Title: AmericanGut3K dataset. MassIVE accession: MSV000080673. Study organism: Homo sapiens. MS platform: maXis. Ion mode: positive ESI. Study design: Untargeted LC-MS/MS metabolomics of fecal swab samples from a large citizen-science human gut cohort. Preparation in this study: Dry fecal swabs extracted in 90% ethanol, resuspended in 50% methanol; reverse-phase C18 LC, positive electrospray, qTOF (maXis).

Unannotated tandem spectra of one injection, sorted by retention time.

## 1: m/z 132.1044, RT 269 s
86.099  999, 132.104  597, 91.059  47, 99.006  41, 80.991  39, 97.007  36

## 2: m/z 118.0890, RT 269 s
118.089  999, 115.058  78, 106.025  47, 85.948  34, 91.056  30

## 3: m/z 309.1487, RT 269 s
309.150  999, 264.030  107, 307.163  102, 287.135  89, 105.065  82, 200.139  78, 131.083  75, 307.189  75, 79.057  73, 135.084  73
121.037  69, 283.895  69, 151.100  64, 269.133  64, 210.142  62, 87.047  58, 166.052  58, 294.174  58, 229.162  51, 255.159  51
158.935  49, 159.103  49

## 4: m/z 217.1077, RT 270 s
217.106  999, 203.090  120, 194.110  54, 136.120  51, 174.092  51, 109.105  44, 191.002  44, 134.002  41, 155.072  41, 160.099  41
151.939  36, 155.143  31

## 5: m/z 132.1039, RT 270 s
86.099  999, 122.022  126, 105.036  60, 129.071  53

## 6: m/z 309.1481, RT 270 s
309.149  999, 210.153  177, 104.108  68, 151.098  64, 303.914  62, 247.087  46, 81.071  44, 123.011  44, 233.173  44, 286.761  41
294.009  40, 99.043  39, 126.091  39, 198.926  38, 220.147  37, 107.971  36, 166.079  34, 307.151  34, 167.038  33, 253.114  33
259.148  33, 249.129  32

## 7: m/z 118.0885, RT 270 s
118.089  999, 91.055  110, 112.952  42, 115.058  37, 76.930  35

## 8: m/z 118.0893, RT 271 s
118.089  999, 115.057  87

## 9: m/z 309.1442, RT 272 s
294.969  999, 275.124  934, 180.075  912, 116.006  847, 215.082  804, 124.955  782, 89.060  760, 216.768  738, 149.071  717, 274.104  674
161.095  630, 283.930  630, 87.047  608, 210.147  608, 182.158  565, 203.882  565, 151.100  543, 245.961  543, 182.114  521, 304.946  521
307.206  521, 198.997  500

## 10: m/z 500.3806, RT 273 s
483.353  999, 117.093  790, 175.136  620, 500.383  553, 484.355  441, 233.176  394, 234.179  190, 251.182  129, 425.311  114, 101.102  103
118.097  101, 291.213  99, 309.225  95, 173.124  90, 484.287  84, 109.064  80, 79.027  71, 178.136  67, 240.923  67, 117.067  62
215.102  62, 439.257  62

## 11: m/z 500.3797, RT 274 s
483.353  999, 117.093  595, 175.135  548, 500.379  356, 233.181  253, 484.356  190, 291.218  168, 251.186  104, 292.218  66, 135.105  59
118.098  55, 485.360  52, 176.141  43, 349.261  40, 115.076  38, 439.226  37, 309.238  34, 425.318  32, 455.977  32, 362.858  31
211.097  30, 408.999  29

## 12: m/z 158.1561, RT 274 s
158.156  999, 102.096  121, 129.073  120, 119.049  72, 121.978  64, 83.084  56, 113.060  54, 97.066  49, 117.072  43, 123.118  43
130.123  43, 116.981  41

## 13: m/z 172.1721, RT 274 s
172.172  999, 150.017  74, 136.935  39, 149.016  37, 130.121  35, 125.991  32, 155.980  30, 131.937  24

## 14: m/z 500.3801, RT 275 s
117.093  999, 483.353  971, 175.134  664, 500.381  618, 233.175  318, 484.356  299, 291.223  205, 251.188  136, 115.079  122, 485.367  75
309.222  58, 118.097  50, 231.160  45, 163.035  44, 349.257  42, 176.131  41, 425.322  41, 484.304  41, 426.311  40, 485.915  40
367.271  38, 408.329  38

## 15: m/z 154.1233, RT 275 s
154.126  999, 119.024  82, 137.100  82, 112.082  77, 105.920  74, 115.966  71, 151.966  56

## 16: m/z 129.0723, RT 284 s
129.073  999, 114.971  95, 84.048  39, 79.000  38, 111.974  30, 118.971  25, 112.108  24, 126.081  24, 111.082  21, 114.024  21
108.893  20, 114.044  20, 86.958  19, 110.978  14

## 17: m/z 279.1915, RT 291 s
233.134  999, 191.088  636, 117.071  551, 91.057  508, 192.092  495, 179.088  384, 105.067  307, 129.071  248, 204.097  226, 205.105  205
115.052  188, 118.003  184, 149.025  179, 158.843  166, 190.076  162, 84.083  149, 109.104  149, 216.094  149, 133.089  145, 118.073  132
231.113  132, 121.105  124

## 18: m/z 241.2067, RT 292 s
241.206  999, 123.119  235, 81.073  77, 140.146  54, 84.083  36, 124.122  24, 95.089  13, 203.130  9, 141.150  7, 82.076  6
139.115  5

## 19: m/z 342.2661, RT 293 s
342.265  999, 240.235  145, 331.219  103, 123.119  97, 140.146  47, 241.239  29, 81.072  29, 313.210  25, 340.356  24, 203.129  19
124.122  19, 340.250  19, 340.396  13, 139.116  12, 314.209  11, 331.178  10, 84.083  9, 323.300  9, 105.037  8, 340.733  7
83.091  7, 339.111  7

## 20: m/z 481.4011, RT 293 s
481.402  999, 140.146  260, 123.119  53, 342.264  51, 133.089  38, 141.151  35, 89.061  30, 479.298  25, 331.222  22, 241.207  17
479.336  17, 441.308  17, 341.236  16, 84.083  15, 397.265  15, 352.291  15, 442.306  14, 123.051  14, 465.374  14, 394.317  14
129.062  14, 455.491  14

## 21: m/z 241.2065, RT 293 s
241.207  999, 123.120  119, 81.073  43, 140.146  30, 84.084  25, 124.123  20, 95.088  9, 203.132  7, 141.153  6, 85.067  6
139.119  5

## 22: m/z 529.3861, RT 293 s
529.383  999, 295.081  147, 83.088  140, 479.237  131, 300.983  109, 524.630  106, 210.034  103, 417.291  103, 108.089  100, 175.132  100
85.104  97, 122.033  97, 138.014  97, 228.961  97, 527.286  97, 135.109  94, 527.249  94, 422.515  91, 183.013  84, 345.212  84
469.952  84, 215.107  81

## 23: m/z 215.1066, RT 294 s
215.106  999, 204.122  546, 191.091  133, 213.092  130, 151.942  117, 102.966  111, 195.118  111, 180.147  108, 141.054  102, 206.112  102
99.082  96, 156.176  92, 187.125  92, 198.114  92, 95.096  89, 171.017  89, 170.090  86, 207.055  80, 198.153  77, 135.120  71
156.081  71, 196.141  62

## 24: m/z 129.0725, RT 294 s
129.072  999, 82.065  104, 114.972  82, 126.129  79, 112.095  72, 97.009  70, 127.056  67, 117.837  55

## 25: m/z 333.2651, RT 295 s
279.235  999, 201.153  193, 297.246  192, 280.239  177, 113.100  126, 187.133  98, 127.112  73, 261.222  72, 121.105  66, 81.072  58
243.211  57, 139.114  53, 119.089  50, 95.088  46, 183.140  43, 149.137  41, 233.228  41, 298.252  40, 173.122  37, 217.147  35
169.126  34, 203.139  33

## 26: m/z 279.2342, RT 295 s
279.234  999, 233.135  313, 133.103  161, 178.080  117, 203.086  113, 204.097  111, 231.122  111, 117.074  102, 156.092  96, 251.079  96
153.075  85, 163.164  85, 218.114  83, 123.114  79, 232.121  79, 141.077  77, 177.127  77, 205.128  75, 102.949  69, 147.083  69
177.167  69, 166.077  67

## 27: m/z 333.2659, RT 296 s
279.234  999, 280.237  274, 297.242  187, 127.115  136, 217.146  104, 153.130  91, 187.138  86, 113.098  80, 201.150  69, 203.131  68
173.121  61, 261.218  57, 109.103  53, 188.138  53, 85.105  48, 95.088  47, 81.070  43, 169.120  39, 149.138  39, 331.207  38
137.136  37, 281.243  37

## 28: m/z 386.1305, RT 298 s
386.129  999, 229.111  316, 231.128  183, 230.117  88, 293.081  46, 156.010  37, 215.099  33, 214.084  30, 351.249  27, 292.316  26
197.097  25, 326.798  25, 367.856  23, 217.105  23, 243.016  23, 276.215  23, 319.194  23, 374.033  22, 133.030  22, 191.097  22
169.048  21, 245.106  21

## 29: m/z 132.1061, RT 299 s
86.100  999, 132.104  367, 85.087  65, 113.968  53, 87.104  47

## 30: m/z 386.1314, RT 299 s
386.128  999, 229.110  366, 230.120  351, 156.018  139, 231.123  101, 273.228  88, 297.201  70, 192.959  63, 243.056  60, 201.113  56
212.106  56, 133.085  55, 227.139  55, 292.888  55, 352.007  55, 154.933  53, 250.075  53, 306.070  53, 370.975  53, 184.094  51
265.183  51, 320.150  51

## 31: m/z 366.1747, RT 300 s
341.729  999, 176.069  832, 273.181  791, 338.694  770, 236.129  687, 255.095  645, 351.296  624, 170.120  604, 236.174  604, 329.881  583
195.106  562, 137.062  520, 143.072  520, 265.969  520, 328.896  520, 287.067  500, 323.017  500, 149.137  479, 327.181  458, 345.211  458
179.089  437, 185.092  437

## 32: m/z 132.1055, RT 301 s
86.099  999, 132.107  414, 105.071  37, 113.965  37

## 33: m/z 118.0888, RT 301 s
118.089  999, 91.058  42

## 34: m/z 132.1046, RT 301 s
86.099  999, 132.103  515, 113.968  107, 121.967  101, 122.052  69, 88.017  50

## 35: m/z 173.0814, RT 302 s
173.080  999, 150.014  110, 122.020  96, 143.057  93, 110.065  90, 141.046  90, 90.908  81, 108.918  81, 106.953  67, 132.008  67
157.158  64, 129.066  58

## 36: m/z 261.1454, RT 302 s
237.080  999, 216.098  971, 232.128  888, 181.123  860, 217.052  777, 232.030  749, 99.988  666, 219.945  666, 177.019  638, 199.176  610
253.826  583, 259.195  583, 169.101  555, 175.087  555, 215.168  555, 215.142  500, 243.030  500

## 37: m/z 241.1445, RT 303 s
241.141  999, 197.156  847, 227.940  803, 197.004  739, 117.097  673, 141.163  652, 196.083  630, 131.091  586, 210.142  586, 183.121  565
81.070  543, 182.103  543, 210.950  500, 198.000  478, 179.837  456, 223.069  456, 225.143  456, 181.118  391, 191.042  391

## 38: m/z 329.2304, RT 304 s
329.231  999, 98.987  149, 276.091  72, 313.207  47, 181.099  45, 124.094  43, 111.120  41, 279.179  41, 312.158  41, 277.142  40
306.091  40, 174.990  38, 176.996  38, 178.953  38, 253.008  38, 293.180  36, 207.178  35, 267.799  35, 194.949  34, 97.995  32
161.141  32, 215.092  32

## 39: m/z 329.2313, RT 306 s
329.232  999, 98.987  300, 174.995  137, 309.106  79, 284.156  76, 265.103  69, 248.840  63, 311.200  60, 180.989  56, 253.165  56
282.039  56, 231.015  55, 239.065  55, 284.095  53, 79.015  51, 244.124  51, 251.990  49, 220.016  48, 279.191  44, 169.100  42
262.168  42, 95.018  41

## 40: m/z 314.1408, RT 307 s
268.099  999, 269.104  187, 212.108  119, 286.111  111, 184.115  105, 314.142  52, 213.110  30, 185.120  24, 287.116  24, 270.105  23

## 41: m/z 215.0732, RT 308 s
215.073  999, 184.115  239, 212.107  192, 204.068  190, 206.069  109, 200.036  70, 190.055  68, 84.999  56, 209.167  54, 213.073  54
203.765  51, 209.192  45, 202.878  44, 81.072  42, 160.006  39, 168.079  37, 212.158  37, 137.099  36, 207.135  36, 209.995  35
204.212  34, 156.081  33

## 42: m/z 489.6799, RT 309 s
489.680  999, 342.120  581, 268.099  476, 334.099  212, 328.104  204, 333.116  162, 316.088  157, 298.077  87, 269.103  80, 212.110  80
314.089  78, 184.115  72, 343.122  63, 388.108  57, 319.100  44, 335.103  35, 280.067  32, 286.109  27, 317.091  25, 329.107  23
378.088  19, 360.078  14

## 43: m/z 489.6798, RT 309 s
489.680  999, 342.120  585, 268.099  509, 328.104  228, 334.099  222, 333.116  173, 316.088  171, 269.103  96, 298.077  96, 314.089  79
184.115  78, 212.110  76, 343.123  72, 388.109  60, 319.100  44, 335.103  38, 280.067  34, 286.108  31, 317.091  26, 329.107  20
378.086  18, 213.114  17

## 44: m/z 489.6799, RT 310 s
489.680  999, 342.120  661, 268.099  474, 328.104  233, 333.116  194, 334.099  190, 316.088  147, 269.102  95, 314.088  83, 298.077  78
343.122  69, 212.110  69, 184.115  60, 388.108  57, 319.100  52, 335.103  33, 286.110  28, 280.067  26, 329.107  26, 317.090  25
378.088  17, 305.087  15

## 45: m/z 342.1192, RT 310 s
268.100  999, 342.118  770, 334.099  302, 333.115  245, 184.115  227, 328.106  216, 269.104  168, 316.089  160, 212.112  159, 314.089  134
286.109  109, 298.077  95, 213.113  57, 335.103  50, 327.092  39, 185.116  38, 319.097  38, 333.278  32, 326.054  30, 332.060  27
331.066  24, 280.066  23

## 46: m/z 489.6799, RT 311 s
489.679  999, 342.119  417, 268.099  319, 328.103  141, 334.099  135, 333.115  125, 316.088  98, 269.102  58, 298.077  54, 212.110  53
343.123  50, 314.088  49, 184.115  48, 388.109  38, 319.099  29, 335.102  25, 280.067  20, 286.109  20, 317.090  18, 329.107  14
344.116  11, 305.083  9

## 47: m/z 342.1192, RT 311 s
268.099  999, 342.120  865, 328.102  251, 333.116  227, 334.098  225, 184.116  190, 314.085  160, 316.090  149, 212.108  115, 269.099  111
286.107  75, 298.074  59, 292.086  54, 317.094  46, 288.095  45, 240.232  37, 340.097  36, 270.108  35, 305.096  33, 287.115  31
333.063  31, 213.110  30

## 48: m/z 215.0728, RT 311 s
215.073  999, 212.110  346, 184.114  282, 204.065  221, 206.067  99, 213.076  86, 131.980  77, 205.076  75, 197.038  61, 113.963  59
190.051  59, 191.036  46, 121.020  43, 184.081  41, 145.944  36, 191.095  36, 131.997  34, 153.058  34, 160.009  33, 132.938  32
91.052  31, 204.043  31

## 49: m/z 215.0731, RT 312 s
215.074  999, 212.109  786, 204.066  438, 184.117  371, 156.085  257, 206.069  211, 190.053  148, 139.030  139, 131.976  137, 203.772  109
162.075  102, 113.964  100, 174.120  90, 161.031  88, 204.042  81, 95.088  74, 205.021  72, 123.121  67, 205.076  67, 200.021  65
209.041  65, 151.117  60

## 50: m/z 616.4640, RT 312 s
616.467  999, 599.441  386, 175.134  288, 117.094  255, 233.176  246, 336.119  156, 245.939  133, 600.433  123, 115.078  103, 331.961  101
349.259  101, 291.219  88, 558.003  87, 133.091  77, 540.009  77, 289.948  73, 247.931  70, 234.179  64, 243.947  64, 244.929  63
241.952  60, 185.946  58

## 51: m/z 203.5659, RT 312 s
184.114  999, 187.113  711, 130.012  643, 158.058  593, 171.215  576, 119.088  525, 154.069  491, 87.083  474, 131.978  423, 107.087  390
135.117  390, 196.116  372, 132.098  356, 121.017  339

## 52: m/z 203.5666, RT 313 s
184.115  999, 145.109  419, 143.981  339, 103.012  312, 137.013  250, 168.086  241, 190.073  223, 121.019  205, 185.122  205, 150.978  161
174.183  152

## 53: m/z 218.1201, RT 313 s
215.074  999, 218.120  613, 204.069  495, 184.115  359, 212.109  299, 213.071  215, 190.052  118, 185.075  117, 162.090  94, 206.069  80
216.077  78, 157.047  77, 204.855  76, 190.090  74, 207.902  73, 103.008  63, 181.050  61, 194.765  58, 136.114  53, 166.972  51
201.114  51, 116.005  48

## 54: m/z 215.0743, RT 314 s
215.073  999, 204.068  384, 184.116  243, 200.038  198, 212.108  127, 206.071  123, 206.256  79, 196.034  72, 117.074  65, 103.008  64
195.069  64, 194.855  62, 132.964  52, 154.151  52, 178.949  48, 124.002  47, 177.196  47, 203.138  47, 213.116  47, 94.945  44
189.907  44, 194.078  41

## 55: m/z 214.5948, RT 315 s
212.108  999, 190.090  824, 211.978  809, 184.112  777, 190.054  650, 149.941  634, 128.150  603, 192.923  603, 117.073  587, 149.925  523
205.964  491, 210.065  476, 89.989  444, 198.039  444, 170.031  428, 155.980  396, 180.115  396, 204.064  396, 171.034  381, 163.114  349
167.077  349, 173.122  317

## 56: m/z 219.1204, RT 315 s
215.073  999, 204.068  526, 213.074  477, 184.118  444, 204.092  366, 212.111  341, 91.058  296, 121.021  230, 178.047  230, 217.080  197
195.069  193, 205.069  189, 185.115  169, 208.074  169, 199.047  165, 219.123  165, 146.112  160, 190.073  160, 217.111  160, 203.975  148
178.084  140, 197.135  136

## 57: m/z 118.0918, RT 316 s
116.063  999, 103.960  763

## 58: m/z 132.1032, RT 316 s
86.100  999, 132.104  401, 87.102  154, 122.021  154, 105.036  70, 104.016  69, 90.906  54, 108.915  45, 113.969  38, 113.945  34

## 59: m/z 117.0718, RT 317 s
117.073  999, 94.944  82, 115.056  72, 97.939  66

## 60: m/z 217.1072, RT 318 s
217.106  999, 215.075  215, 204.069  97, 187.071  45, 107.053  44, 198.149  36, 147.119  35, 211.103  35, 198.081  33, 211.061  29
191.043  27, 170.906  25, 196.933  25, 204.092  25, 211.027  23, 195.035  21

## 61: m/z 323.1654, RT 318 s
323.161  999, 321.151  154, 304.242  145, 121.105  120, 321.210  120, 121.030  114, 107.076  111, 143.146  108, 139.816  105, 229.107  101
203.107  98, 269.045  98, 263.167  95, 306.896  95, 318.676  95, 179.144  92, 204.094  92, 215.084  92, 245.140  89, 256.039  83
277.095  83, 151.021  80

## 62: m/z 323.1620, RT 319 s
323.163  999, 291.138  97, 250.136  90, 123.084  87, 225.126  82, 154.937  80, 263.239  77, 157.130  75, 245.137  75, 269.237  75
110.080  70, 85.103  68, 221.124  68, 280.872  68, 272.927  65, 105.072  63, 137.139  63, 246.194  63, 321.182  63, 235.037  60
321.098  60, 105.041  58

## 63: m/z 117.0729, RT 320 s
117.071  999, 76.935  197, 115.056  134, 74.939  115
